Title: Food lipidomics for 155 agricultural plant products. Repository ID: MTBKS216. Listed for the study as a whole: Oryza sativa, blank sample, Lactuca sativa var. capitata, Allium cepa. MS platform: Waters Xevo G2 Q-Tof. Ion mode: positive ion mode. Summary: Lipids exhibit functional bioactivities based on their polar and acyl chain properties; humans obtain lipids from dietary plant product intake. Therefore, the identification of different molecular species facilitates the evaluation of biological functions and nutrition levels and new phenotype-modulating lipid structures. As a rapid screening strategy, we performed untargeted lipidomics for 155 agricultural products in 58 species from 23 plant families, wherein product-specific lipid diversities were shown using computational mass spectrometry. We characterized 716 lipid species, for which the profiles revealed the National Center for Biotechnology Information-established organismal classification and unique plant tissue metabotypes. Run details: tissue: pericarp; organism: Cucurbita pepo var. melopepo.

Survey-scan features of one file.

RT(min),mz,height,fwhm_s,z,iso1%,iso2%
10.74,533.408,4.5e2,5,-,-,-
10.75,1020.905,5.5e2,4,-,-,-
10.75,279.165,4.4e2,2,-,-,-
10.75,756.539,4.0e2,4,-,-,-
10.75,778.542,3.2e2,2,-,-,-
10.75,712.484,4.4e2,3,-,-,-
10.75,714.502,3.7e2,3,-,-,-
10.75,762.637,8.1e2,2,-,-,-
10.75,1127.058,6.2e2,2,-,-,-
10.75,409.387,4.4e2,1,-,-,-
10.75,693.450,4.3e2,3,-,-,-
10.75,756.562,2.7e2,2,-,-,-
10.75,757.555,2.5e2,2,-,-,-
10.76,167.035,5.9e2,4,-,-,-
10.76,1245.054,5.6e2,2,-,-,-
10.76,871.574,4.1e2,2,-,-,-
10.76,149.933,9.5e2,5,-,-,-
10.76,694.454,5.7e2,2,-,-,-
10.77,961.794,6.0e2,2,-,-,-
10.77,689.491,4.4e2,3,-,-,-
10.77,695.472,3.1e2,3,-,-,-
10.77,733.598,7.1e2,3,1,63,-
10.77,392.291,5.3e2,7,-,-,-
10.77,756.548,2.9e2,1,-,-,-
10.77,409.378,2.5e2,1,-,-,-
10.78,988.815,5.2e2,4,-,-,-
10.78,872.573,3.8e2,2,-,-,-
10.78,978.869,6.4e2,2,-,-,-
10.78,573.492,3.8e2,2,-,-,-
10.78,338.335,3.2e2,4,-,-,-
10.78,757.559,2.5e2,1,-,-,-
10.79,279.160,4.9e2,2,-,-,-
10.79,694.445,2.8e2,2,-,-,-
10.79,413.267,2.8e2,4,-,-,-
10.79,962.784,2.8e2,2,-,-,-
10.80,149.022,6.8e2,2,-,-,-
10.80,713.489,2.7e2,1,-,-,-
10.81,688.500,8.4e2,2,-,-,-
10.81,171.135,6.5e2,2,-,-,-
10.81,575.498,3.2e2,2,-,-,-
10.82,188.959,1.2e3,22,-,-,-
10.82,690.503,5.2e2,1,-,-,-
10.82,798.749,4.1e2,1,-,-,-
10.82,711.475,4.0e2,3,-,-,-
10.82,798.794,3.7e2,2,-,-,-
10.82,129.106,3.2e2,5,-,-,-
10.82,691.491,2.6e2,1,-,-,-
10.82,695.456,3.1e2,3,1,63,-
10.82,688.490,1.3e3,8,-,-,-
10.82,1044.960,2.5e2,2,1,105,-
10.83,279.095,3.0e2,2,-,-,-
10.83,427.382,3.2e2,3,-,-,-
10.84,167.038,5.8e2,2,-,-,-
10.84,171.153,5.2e2,4,-,-,-
10.84,1045.933,4.6e2,4,-,-,-
10.84,183.147,3.5e2,2,-,-,-
10.85,756.547,4.1e2,3,-,-,-
10.85,893.551,2.9e2,4,-,-,-
10.85,961.790,6.1e2,3,-,-,-
10.85,1046.955,3.7e2,3,-,-,-
10.85,693.426,4.9e2,3,-,-,-
10.85,893.518,3.8e2,3,-,-,-
10.86,872.557,3.3e2,2,-,-,-
10.87,690.499,7.4e2,7,-,-,-
10.87,710.472,6.5e2,7,-,-,-
10.87,733.586,6.2e2,3,-,-,-
10.87,338.343,3.5e2,4,-,-,-
10.87,778.516,3.2e2,1,-,-,-
10.87,761.620,6.6e2,4,1,75,-
10.87,689.483,2.6e2,2,-,-,-
10.87,950.915,2.5e2,3,-,-,-
10.88,149.933,1.3e3,16,-,-,-
10.88,688.500,9.7e2,4,-,-,-
10.88,711.467,4.2e2,3,-,-,-
10.88,1046.932,3.3e2,3,-,-,-
10.88,1044.944,9.6e2,5,-,-,-
10.88,761.607,7.3e2,2,-,-,-
10.88,241.213,3.8e2,2,-,-,-
10.88,691.516,3.7e2,3,-,-,-
10.88,988.928,2.7e2,2,-,-,-
10.89,265.144,3.5e2,2,-,-,-
10.89,714.517,3.1e2,2,-,-,-
10.89,954.912,2.7e2,1,-,-,-
10.89,954.875,5.0e2,2,-,-,-
10.91,170.131,1.1e3,18,-,-,-
10.91,871.554,6.2e2,5,-,-,-
10.91,279.159,4.8e2,8,-,-,-
10.91,1045.965,4.7e2,3,-,-,-
10.91,149.930,9.8e2,2,-,-,-
10.91,427.385,2.7e2,3,-,-,-
10.92,149.028,5.8e2,1,-,-,-
10.92,954.892,7.2e2,2,-,-,-
10.92,1045.944,4.0e2,2,-,-,-
10.92,671.459,3.8e2,5,1,30,-
10.92,427.372,2.4e2,1,-,-,-
10.93,693.443,4.6e2,3,-,-,-
10.93,734.598,3.4e2,2,-,-,-
10.93,893.531,2.5e2,2,-,-,-
10.93,147.935,7.9e2,4,-,-,-
10.93,733.588,3.9e2,4,-,-,-
10.93,975.810,3.2e2,2,-,-,-
10.93,189.965,2.9e2,2,-,-,-
10.93,756.568,2.8e2,2,-,-,-
10.94,713.488,4.4e2,2,-,-,-
10.94,961.750,2.9e2,1,-,-,-
10.94,710.470,6.8e2,3,-,-,-
10.94,689.493,5.2e2,5,-,-,-
10.94,129.103,3.6e2,4,-,-,-
10.94,853.809,2.5e2,2,-,-,-
10.95,171.154,3.9e2,2,-,-,-
10.95,199.167,3.0e2,1,-,-,-
10.95,167.037,5.8e2,3,-,-,-
10.95,761.624,4.3e2,2,-,-,-
10.95,338.342,2.7e2,5,-,-,-
10.96,392.281,5.0e2,2,-,-,-
10.96,695.449,2.4e2,4,-,-,-
10.96,714.519,2.4e2,4,-,-,-
10.97,688.488,1.0e3,7,-,-,-
10.97,762.606,4.1e2,2,-,-,-
10.97,419.312,4.0e2,1,-,-,-
10.97,207.157,3.1e2,2,-,-,-
10.97,391.287,1.2e3,2,-,-,-
10.97,209.082,4.1e2,6,-,-,-
10.97,892.537,2.5e2,3,-,-,-
10.98,712.487,8.0e2,2,-,-,-
10.98,871.568,6.0e2,4,-,-,-
10.98,960.802,4.3e2,3,-,-,-
10.98,854.823,3.6e2,2,-,-,-
10.98,733.573,3.2e2,2,-,-,-
10.98,118.089,3.1e2,2,-,-,-
10.98,427.382,3.0e2,4,-,-,-
10.98,716.523,3.2e2,5,-,-,-
10.98,139.117,3.0e2,2,-,-,-
10.99,190.959,8.5e2,5,-,-,-
10.99,129.103,5.1e2,2,-,-,-
10.99,813.792,7.6e2,3,-,-,-
10.99,893.544,3.4e2,4,1,78,-
10.99,960.778,2.4e2,2,-,-,-
11.00,573.481,3.8e2,4,-,-,-
11.01,693.450,4.2e2,5,-,-,-
11.01,757.544,3.3e2,2,-,-,-
11.01,961.808,3.0e2,2,-,-,-
11.01,190.954,5.9e2,1,-,-,-
11.01,691.499,2.6e2,2,-,-,-
11.01,170.134,7.0e2,2,-,-,-
11.01,756.553,3.0e2,2,-,-,-
11.01,167.035,2.9e2,2,-,-,-
11.02,813.783,6.8e2,3,-,-,-
11.02,130.052,2.7e2,2,-,-,-
11.03,536.429,3.1e2,5,-,-,-
11.03,853.824,8.3e2,2,-,-,-
11.03,814.772,2.7e2,2,-,-,-
11.04,871.555,6.3e2,4,-,-,-
11.05,853.791,2.7e2,2,-,-,-
11.05,149.030,5.1e2,2,-,-,-
11.05,733.593,2.6e2,3,-,-,-
11.06,712.497,3.3e2,2,-,-,-
11.06,199.171,2.9e2,5,-,-,-
11.06,167.038,3.8e2,2,-,-,-
11.06,170.125,8.6e2,4,-,-,-
11.06,392.287,5.4e2,9,-,-,-
11.06,207.163,3.9e2,4,-,-,-
11.06,713.503,3.3e2,4,-,-,-
11.06,964.927,3.1e2,2,-,-,-
11.07,989.814,1.1e3,2,-,-,-
11.07,871.571,4.5e2,6,-,-,-
11.08,995.934,6.4e2,1,-,-,-
11.08,710.480,6.1e2,3,-,-,-
11.08,690.505,4.6e2,5,-,-,-
11.08,338.346,4.2e2,3,-,-,-
11.08,169.133,2.6e2,3,-,-,-
11.08,762.649,4.1e2,2,-,-,-
11.09,712.475,3.1e2,4,-,-,-
11.09,872.556,2.9e2,3,-,-,-
11.09,427.379,2.9e2,3,-,-,-
11.09,778.540,2.4e2,3,-,-,-
11.09,1000.834,3.4e2,2,-,-,-
11.09,1036.961,2.4e2,2,-,-,-
11.09,129.105,2.5e2,3,-,-,-
11.10,671.471,3.7e2,1,-,-,-
11.10,715.434,3.1e2,4,-,-,-
11.10,573.487,2.5e2,2,-,-,-
11.11,994.931,1.0e3,4,-,-,-
11.11,893.519,3.4e2,2,-,-,-
11.11,279.094,3.2e2,2,-,-,-
11.12,279.160,4.5e2,2,-,-,-
11.12,713.493,2.7e2,1,-,-,-
11.12,1035.951,2.5e2,1,-,-,-
11.12,693.455,4.9e2,2,-,-,-
11.12,171.151,3.2e2,4,-,-,-
11.12,427.376,2.6e2,4,-,-,-
11.12,988.799,7.8e2,4,-,-,-
11.12,690.492,6.4e2,2,-,-,-
11.12,757.569,3.0e2,1,-,-,-
11.12,533.415,2.7e2,3,-,-,-
11.13,688.493,8.6e2,4,-,-,-
11.13,169.138,3.2e2,3,-,-,-
11.13,713.506,2.6e2,2,-,-,-
11.13,710.479,6.2e2,2,-,-,-
11.13,758.559,3.1e2,1,-,-,-
